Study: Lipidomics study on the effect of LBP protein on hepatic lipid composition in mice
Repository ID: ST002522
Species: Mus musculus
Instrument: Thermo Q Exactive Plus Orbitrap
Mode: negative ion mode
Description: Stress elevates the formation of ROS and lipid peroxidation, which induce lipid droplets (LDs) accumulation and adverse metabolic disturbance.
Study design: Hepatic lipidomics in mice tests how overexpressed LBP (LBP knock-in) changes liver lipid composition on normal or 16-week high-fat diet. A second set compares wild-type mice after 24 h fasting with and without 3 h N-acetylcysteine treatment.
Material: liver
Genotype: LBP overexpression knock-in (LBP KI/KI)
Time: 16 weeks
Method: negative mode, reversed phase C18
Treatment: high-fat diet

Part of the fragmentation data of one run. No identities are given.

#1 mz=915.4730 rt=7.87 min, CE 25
89.0698 4
144.9005 8
241.0104 12
255.2320 10
303.2294 21
391.2235 8
553.2719 8
571.2775 6
857.5137 100
915.4813 6

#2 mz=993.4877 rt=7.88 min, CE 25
152.9942 5
223.0002 3
241.0100 14
255.2311 11
297.0357 2
303.2304 18
315.0490 3
391.2241 10
553.2736 9
857.3207 3
857.5140 100
857.7064 3

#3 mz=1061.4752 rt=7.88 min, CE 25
110.9407 3
241.0103 9
245.0540 3
255.2310 8
262.9915 3
303.2314 13
330.9795 18
391.2237 8
398.9645 16
545.3676 3
547.6876 3
553.2752 7
601.2639 3
857.5134 100

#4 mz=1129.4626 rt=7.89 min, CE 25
112.9841 12
144.8973 11
150.8260 10
330.9797 18
398.7455 10
398.9644 56
553.2686 16
618.2061 12
849.6420 14
857.5129 100

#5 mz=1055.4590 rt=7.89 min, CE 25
112.9834 31
144.9047 27
183.8077 27
236.9476 33
324.9615 81
392.9484 85
398.9969 51
407.2131 27
417.0084 100
609.2303 32
655.2385 41
657.2382 25
669.0600 28
842.1138 29

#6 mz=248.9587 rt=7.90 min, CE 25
112.9838 100
136.9080 3
180.9103 23

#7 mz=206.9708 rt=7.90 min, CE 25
118.9912 14
121.0276 4
161.0438 4
162.9810 100
206.9709 48

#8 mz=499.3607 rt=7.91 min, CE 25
125.0953 100
158.9764 18
159.0898 9
187.0950 47
226.9637 14
243.1219 38
255.2300 94
261.1322 50
286.3418 10
294.8837 31
499.3582 30

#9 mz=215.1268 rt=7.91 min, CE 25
214.9580 1
215.0078 100
215.1262 1

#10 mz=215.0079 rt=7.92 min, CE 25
215.0079 100
215.0469 1
215.0569 1
215.1261 1

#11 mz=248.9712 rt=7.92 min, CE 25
112.9838 63
136.9082 2
154.9720 1
180.9105 13
180.9710 1
248.9713 100

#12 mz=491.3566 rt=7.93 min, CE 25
81.1180 35
97.7739 37
185.5383 37
218.9810 55
256.0721 48
301.4247 38
301.5285 100
310.6401 43

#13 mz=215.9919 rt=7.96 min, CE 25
144.0069 2
215.9915 100

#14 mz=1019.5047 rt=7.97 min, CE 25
110.9323 3
152.9945 6
222.9983 3
231.0553 2
241.0104 17
259.0193 2
259.2401 2
281.2477 17
297.0353 4
303.2319 17
417.2393 8
579.2942 10
829.8673 2
883.5296 100

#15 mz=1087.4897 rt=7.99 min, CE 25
79.0678 3
90.9862 4
102.9552 4
155.8239 3
231.2691 5
241.0099 12
281.2464 9
303.2309 10
330.9790 14
398.9627 12
417.2399 7
579.2988 8
786.1055 4
883.5285 100

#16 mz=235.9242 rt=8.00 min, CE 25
86.7485 9
87.9236 15
89.4408 9
103.9185 65
119.0702 9
123.9451 14
146.9373 16
168.0260 100
190.9265 20
230.3793 13
235.9246 13

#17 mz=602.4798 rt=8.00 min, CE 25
134.0872 3
289.0828 4
508.9973 3
602.4792 100

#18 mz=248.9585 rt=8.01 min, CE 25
112.9838 100
136.9082 4
180.9107 19

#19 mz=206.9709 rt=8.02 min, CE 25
118.9911 15
121.0278 3
161.0437 5
162.9810 100
206.9709 45

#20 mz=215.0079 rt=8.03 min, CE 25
215.0079 100
215.0469 1
215.0569 1
215.1264 1

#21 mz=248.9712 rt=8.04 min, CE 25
112.9838 68
180.9106 15
248.9714 100

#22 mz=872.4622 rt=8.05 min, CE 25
119.0508 5
152.9942 17
169.0332 4
191.2317 5
255.2308 19
261.3061 5
284.0335 5
303.2319 9
391.2230 22
518.2487 24
652.0456 6
717.4463 13
804.4744 100
872.4560 26

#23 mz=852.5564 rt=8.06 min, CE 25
78.9572 4
110.9442 4
125.0956 42
157.1216 13
168.0408 8
171.1007 100
187.0956 13
201.1111 52
224.0665 8
255.2312 90
480.3050 9
605.3373 4
634.4042 11
664.4148 6

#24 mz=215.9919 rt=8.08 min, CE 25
144.0070 2
215.9917 100

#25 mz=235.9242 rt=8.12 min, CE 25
87.6542 6
87.9236 15
92.0960 7
100.3155 7
103.9187 61
110.9361 7
115.5577 10
123.9445 8
146.9373 10
167.7731 7
168.0263 100
190.9263 14
191.9164 9

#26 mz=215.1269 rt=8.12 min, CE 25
214.9594 1
214.9690 1
215.0078 100
215.0467 1
215.0572 1
215.1261 1

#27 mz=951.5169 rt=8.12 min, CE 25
241.0102 17
281.2467 16
303.2311 17
320.3672 7
417.2407 15
423.8087 8
514.0578 5
579.2917 15
728.2230 7
883.5338 100

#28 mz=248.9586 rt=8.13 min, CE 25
112.9838 100
136.9081 5
180.9107 21

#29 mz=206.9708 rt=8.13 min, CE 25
118.9913 15
121.0275 4
161.0439 4
162.9810 100
164.8940 3
206.9708 44

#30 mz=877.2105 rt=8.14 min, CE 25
91.0203 62
123.0237 13
140.1076 17
149.0074 23
165.0385 57
185.9507 14
223.0260 100
239.0572 40
385.3756 15

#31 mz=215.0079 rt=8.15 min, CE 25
214.9595 1
214.9688 1
215.0078 100
215.0467 1
215.0573 1
215.1266 1

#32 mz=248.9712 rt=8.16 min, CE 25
112.9839 63
136.9087 1
180.9105 11
248.9714 100

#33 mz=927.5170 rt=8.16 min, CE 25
79.8791 6
82.9230 5
102.9553 10
228.9766 9
241.0095 18
271.2628 5
279.2301 12
281.2469 18
417.2408 11
531.9747 7
579.2886 11
859.5286 100
894.6750 5

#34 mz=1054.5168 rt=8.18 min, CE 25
112.9839 100
136.9070 4
180.9709 10
248.9582 7
969.8234 3

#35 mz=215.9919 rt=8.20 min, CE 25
144.0074 3
215.9915 100

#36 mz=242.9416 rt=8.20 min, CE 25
110.0229 2
146.9593 28
174.9543 100
225.1471 2

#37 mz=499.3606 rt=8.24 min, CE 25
76.9956 11
83.1060 13
110.9365 15
125.0950 89
158.9761 12
187.0955 39
226.9633 14
243.1219 44
255.2313 100
261.1322 51
294.8847 26
430.3331 11
499.3556 45

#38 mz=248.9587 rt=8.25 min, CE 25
112.9838 100
180.9104 18

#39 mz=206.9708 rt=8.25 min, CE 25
118.9912 14
121.0278 3
161.0437 6
162.9810 100
164.8936 3
206.9709 46

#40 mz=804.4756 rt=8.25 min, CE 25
152.9932 4
198.9646 3
236.2460 3
253.2154 38
255.2316 7
259.2415 5
303.2305 100
391.2196 5
450.2596 8
518.2472 5
669.3905 3
736.4881 37
788.7880 3
804.4820 15

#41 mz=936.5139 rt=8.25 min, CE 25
85.9175 6
112.9839 100
180.9716 7
282.8422 6

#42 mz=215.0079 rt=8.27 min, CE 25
215.0079 100
215.0470 1
215.0572 1

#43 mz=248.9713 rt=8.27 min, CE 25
112.9838 86
136.9081 2
180.9106 16
248.9713 100

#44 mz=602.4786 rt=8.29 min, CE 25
249.2147 1
334.9079 1
479.3016 1
602.4784 100

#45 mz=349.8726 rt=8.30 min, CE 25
126.9034 10
265.1465 2
321.8732 1
349.8722 100

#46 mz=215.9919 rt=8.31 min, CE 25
144.0072 2
215.9917 100

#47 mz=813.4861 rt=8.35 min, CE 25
110.9330 7
197.2153 6
231.2564 7
232.0732 7
255.2307 29
279.2311 86
394.3389 6
397.2296 6
609.7191 6
745.4990 100

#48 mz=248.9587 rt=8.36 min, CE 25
112.9838 100
180.9105 19

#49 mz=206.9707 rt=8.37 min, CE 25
118.9912 16
121.0276 4
161.0436 4
162.9810 100
164.8937 3
206.9708 43

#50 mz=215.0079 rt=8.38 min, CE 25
214.9580 1
215.0078 100
215.0559 1
215.1263 1

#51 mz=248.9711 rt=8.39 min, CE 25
112.9838 80
136.9081 2
180.9105 16
248.9713 100

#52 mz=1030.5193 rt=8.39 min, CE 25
106.8665 4
112.9838 100
180.9704 6
248.9588 6
608.3801 5
827.0219 5

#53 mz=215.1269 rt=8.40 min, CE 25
214.9595 1
215.0078 100
215.0468 1
215.0569 1
215.1258 1

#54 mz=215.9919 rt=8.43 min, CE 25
144.0069 2
215.9918 100

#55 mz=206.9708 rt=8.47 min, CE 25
118.9912 15
121.0277 4
161.0436 4
162.9810 100
164.8941 3
206.9708 44

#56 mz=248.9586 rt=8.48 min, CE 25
112.9838 100
136.9081 4
180.9106 20

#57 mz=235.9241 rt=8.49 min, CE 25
87.9234 19
89.1918 7
103.9185 58
110.6892 8
146.9365 11
168.0259 100
171.2458 7
190.9272 15

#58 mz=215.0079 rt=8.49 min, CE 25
214.9587 1
215.0078 100
215.0562 1
215.1269 1

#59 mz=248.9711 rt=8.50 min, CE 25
112.9838 77
136.9080 2
180.9104 15
248.9713 100

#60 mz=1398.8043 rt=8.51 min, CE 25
87.0072 37
88.1130 26
306.0815 100
592.6196 29
649.7192 31
1398.7960 52

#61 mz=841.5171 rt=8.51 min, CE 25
133.0563 2
168.0465 2
229.8320 4
281.2110 3
281.2467 100
281.2836 3
356.8720 2
448.4606 2
677.3801 2
722.3630 2
773.5273 42

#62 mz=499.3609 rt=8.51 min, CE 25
125.0953 77
154.0910 9
158.0358 9
158.9766 25
174.9545 15
187.0952 46
226.9640 13
243.1225 32
250.8952 11
255.2319 100
261.1324 60
294.8851 24
489.7977 9
499.3618 26

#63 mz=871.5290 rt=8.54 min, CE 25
96.9582 28
134.0016 20
168.1948 21
175.9994 16
179.1687 19
227.7438 35
241.0091 18
415.7450 18
484.9206 22
759.5828 18
825.3602 19
828.9937 18
871.5358 100

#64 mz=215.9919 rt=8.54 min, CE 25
144.0071 2
215.9915 100

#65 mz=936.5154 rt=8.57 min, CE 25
96.9582 3
110.9361 3
112.9838 100
180.9718 7
252.1046 3
271.9641 3
513.8954 3
911.6321 4

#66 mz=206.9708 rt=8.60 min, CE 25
118.9912 17
121.0272 3
139.0000 3
161.0437 6
162.9810 100
164.8939 4
206.9708 45

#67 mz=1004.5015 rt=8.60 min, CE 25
110.9307 8
112.9837 100
229.8974 11
229.9198 10
356.2192 8
422.2645 9
722.4147 11

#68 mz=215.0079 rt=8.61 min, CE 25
214.9583 1
215.0079 100
215.0559 1
215.1268 1

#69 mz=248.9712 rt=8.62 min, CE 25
112.9838 59
136.9082 1
180.9102 11
248.9712 100

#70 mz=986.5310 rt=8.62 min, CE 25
112.9838 100
180.9711 6
790.5181 2

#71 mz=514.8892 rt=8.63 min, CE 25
131.0280 28
138.8485 25
174.9541 100
231.2456 33
242.9408 75
284.0076 31

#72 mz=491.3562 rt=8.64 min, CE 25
98.5491 24
126.2124 19
126.6122 21
168.0365 27
227.4810 66
257.1670 22
301.5517 45
433.2581 100

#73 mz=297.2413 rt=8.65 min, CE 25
152.8689 2
297.2411 100

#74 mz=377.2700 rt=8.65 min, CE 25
109.8910 78
110.0533 79
144.8988 94
175.0054 83
322.2216 93
368.9976 100

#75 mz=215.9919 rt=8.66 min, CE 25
144.0072 2
215.9914 100

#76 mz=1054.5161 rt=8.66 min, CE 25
112.9838 100
136.9086 3
180.9708 12
245.7780 3
248.8961 4
248.9580 6
358.8331 3
613.9416 3
850.1842 3

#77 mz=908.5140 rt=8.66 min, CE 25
76.3654 4
85.3544 3
87.6467 6
102.9551 100
121.3593 3
173.7121 4
301.5537 13

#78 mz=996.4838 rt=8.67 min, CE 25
102.9470 37
146.9366 100
190.9264 45
197.2178 4
301.8940 4
372.2998 3

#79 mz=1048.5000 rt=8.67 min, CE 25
118.9654 3
144.8904 3
146.9590 17
174.9541 100
186.7772 2
242.9417 16
464.3402 3
560.1671 3

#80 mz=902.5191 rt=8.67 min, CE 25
78.9572 3
79.9558 5
96.9584 100
107.0676 3
110.9358 2
387.2343 2

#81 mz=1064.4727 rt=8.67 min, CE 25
102.9472 34
145.9397 10
146.9366 75
173.9515 9
174.9541 12
183.0305 9
187.0415 9
190.9266 100
255.0162 9
406.6976 10
441.6548 10

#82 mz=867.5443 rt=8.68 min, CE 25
87.6525 100
98.2673 61
103.1638 62
110.3698 57
228.3919 59
231.6893 74

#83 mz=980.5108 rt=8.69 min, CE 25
118.9648 6
139.1655 2
146.9592 36
174.9540 100
183.0158 3
221.8325 2
329.3023 2
378.7003 2

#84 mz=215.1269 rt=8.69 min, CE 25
214.9592 1
215.0076 100
215.0572 1

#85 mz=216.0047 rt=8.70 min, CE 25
144.0072 100

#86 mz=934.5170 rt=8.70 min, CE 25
126.9030 63
128.9576 100
129.0179 11
144.9006 13
168.0543 13
255.2318 28
327.2307 24
368.6505 13
377.9080 12
790.5399 43

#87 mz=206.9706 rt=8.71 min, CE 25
118.9912 14
161.0436 3
162.9809 100
206.9707 45

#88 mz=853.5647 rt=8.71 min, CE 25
255.2309 39
256.2343 46
257.2365 19
279.2308 19
283.2404 18
284.2441 26
285.2477 15
305.2458 42
306.2495 24
327.2302 38
328.2338 69
329.2367 42
792.5425 20
793.5453 100

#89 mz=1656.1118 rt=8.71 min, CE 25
87.8362 3
168.0403 4
224.0669 3
229.1945 3
255.2309 47
283.2410 26
327.2304 79
328.2331 4
480.3062 14
790.5341 100
791.5377 10
850.5564 2

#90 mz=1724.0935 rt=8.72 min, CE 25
75.7913 9
78.9572 9
98.2663 8
110.9348 9
112.9837 100
162.8202 8
176.5842 8
206.5479 8
230.4015 13
316.7658 9
538.1993 10
790.5366 11
1021.0009 10
1722.2179 10

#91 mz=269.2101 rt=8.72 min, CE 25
225.2192 7
269.2098 100
